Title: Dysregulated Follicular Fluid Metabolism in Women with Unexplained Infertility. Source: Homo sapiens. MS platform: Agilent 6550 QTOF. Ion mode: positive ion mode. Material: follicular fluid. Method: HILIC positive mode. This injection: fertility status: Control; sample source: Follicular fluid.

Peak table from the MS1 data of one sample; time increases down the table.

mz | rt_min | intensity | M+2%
321.144 | 22.32 | 1.2e3 | -
387.133 | 22.41 | 8.3e3 | -
429.117 | 22.41 | 4.4e3 | -
385.175 | 22.41 | 3.5e3 | -
445.091 | 22.41 | 2.7e3 | -
487.076 | 22.41 | 2.1e3 | -
403.105 | 22.41 | 1.7e3 | -
415.101 | 22.49 | 5.1e3 | -
569.213 | 22.49 | 4.9e3 | -
583.228 | 22.49 | 4.6e3 | -
431.075 | 22.49 | 2.6e3 | -
473.060 | 22.49 | 2.1e3 | -
417.099 | 22.49 | 2.1e3 | -
389.091 | 22.49 | 2.0e3 | -
431.115 | 22.49 | 1.6e3 | -
489.073 | 22.49 | 1.5e3 | -
303.135 | 22.49 | 1.3e3 | -
359.103 | 22.57 | 4.1e3 | -
401.086 | 22.57 | 2.5e3 | -
638.644 | 22.57 | 1.6e3 | -
489.033 | 22.57 | 1.5e3 | -
475.057 | 22.57 | 1.5e3 | -
